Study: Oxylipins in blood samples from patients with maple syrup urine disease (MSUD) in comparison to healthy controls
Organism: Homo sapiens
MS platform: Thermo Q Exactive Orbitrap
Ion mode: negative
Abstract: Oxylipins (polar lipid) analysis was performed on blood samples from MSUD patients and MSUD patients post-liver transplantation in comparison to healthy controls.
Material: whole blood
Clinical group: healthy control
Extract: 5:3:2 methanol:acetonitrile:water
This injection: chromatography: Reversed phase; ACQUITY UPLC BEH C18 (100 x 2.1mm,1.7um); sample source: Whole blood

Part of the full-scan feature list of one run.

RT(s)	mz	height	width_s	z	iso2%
297	372.258	5.5e4	3	-	-
297	424.284	6.5e4	2	-	-
297	596.297	1.0e5	2	-	-
297	685.321	6.3e4	4	-	-
297	614.268	5.6e4	3	-	-
298	588.254	2.4e5	4	1	-
298	510.236	1.0e5	3	-	-
298	706.430	6.8e4	4	-	-
298	750.456	6.5e4	8	-	-
298	656.242	5.2e4	3	-	-
298	594.341	2.5e5	3	1	-
298	281.248	1.6e5	4	1	-
298	778.471	9.2e4	3	-	-
298	666.363	6.1e4	6	-	-
298	582.236	1.4e5	3	1	-
298	552.204	1.3e5	3	1	-
298	638.277	8.4e4	4	-	-
299	616.362	2.2e5	3	1	-
299	341.270	1.5e5	5	1	-
299	113.070	1.2e5	3	-	-
299	201.940	9.6e4	127	-	-
299	680.326	8.5e4	4	1	-
299	465.358	1.5e5	7	1	-
299	669.297	7.9e4	3	-	-
299	696.305	6.3e4	4	-	-
299	620.322	5.4e4	4	-	-
300	517.390	2.6e5	3	1	-
300	610.373	1.9e5	9	1	-
300	682.430	1.7e5	3	1	-
300	702.322	1.6e5	4	1	-
300	618.308	1.6e5	4	-	-
300	568.326	1.6e5	6	1	-
300	590.346	1.6e5	4	1	-
300	431.316	1.5e5	3	1	-
300	646.373	1.2e5	8	-	-
300	592.362	1.0e5	4	1	-
300	519.225	9.5e4	5	2	-
300	394.272	7.0e4	3	-	-
300	666.399	2.7e5	5	1	-
300	365.270	6.9e4	3	-	-
300	299.202	5.9e4	3	-	-
300	275.202	1.3e5	3	-	-
301	480.311	2.0e5	3	-	-
301	680.378	1.6e5	4	1	-
301	403.195	1.2e5	11	1	-
301	518.250	1.1e5	3	-	-
301	526.233	1.0e5	5	-	-
301	529.730	7.1e4	4	2	-
301	732.408	7.1e4	3	-	-
301	483.252	5.6e4	4	-	-
301	356.187	5.2e4	3	-	-
301	462.227	5.1e4	3	-	-
302	492.219	4.3e5	4	2	-
302	485.212	2.0e5	4	2	-
302	608.357	1.4e5	4	-	-
302	564.331	1.3e5	5	-	-
302	389.270	5.2e4	7	-	-
302	299.259	1.1e5	4	-	-
302	506.234	1.0e5	5	2	-
302	372.258	5.1e4	2	-	-
302	479.336	1.7e5	4	1	-
302	639.277	1.1e5	3	1	-
302	690.399	9.5e4	6	1	-
302	526.734	5.8e4	7	-	-
302	476.243	5.4e4	3	2	-
303	533.289	7.7e4	3	-	-
303	596.297	4.0e5	3	-	-
303	225.186	2.5e5	3	1	-
303	618.378	1.8e5	4	1	-
303	669.326	2.2e5	3	1	-
303	584.357	1.5e5	3	1	-
303	578.219	9.1e4	3	1	-
303	653.302	8.1e4	3	1	-
303	594.305	7.1e4	5	-	-
303	676.347	6.4e4	5	-	-
303	682.256	5.6e4	3	-	-
303	664.285	5.5e4	3	-	-
304	614.269	2.6e5	4	1	-
304	578.311	1.6e5	4	1	-
304	505.227	1.5e5	5	-	-
304	608.252	1.1e5	3	1	-
304	119.574	7.2e4	3	-	-
304	562.255	5.2e4	3	-	-
304	281.248	2.2e5	3	1	-
304	616.362	1.3e5	4	1	-
304	576.268	9.3e4	3	-	-
304	557.289	6.5e4	3	1	-
305	592.274	1.0e5	3	1	-
305	536.253	8.0e4	4	1	-
305	457.353	1.2e5	3	1	-
305	483.369	1.2e5	8	-	-
305	672.389	1.1e5	6	1	-
305	594.378	1.1e5	3	1	-
305	698.427	7.9e4	4	1	-
305	505.729	6.8e4	4	-	-
305	610.336	6.2e4	8	-	-
305	441.359	1.7e5	3	1	-
305	477.214	1.2e5	5	1	-
305	596.357	1.2e5	6	1	-
305	636.388	1.1e5	9	1	-
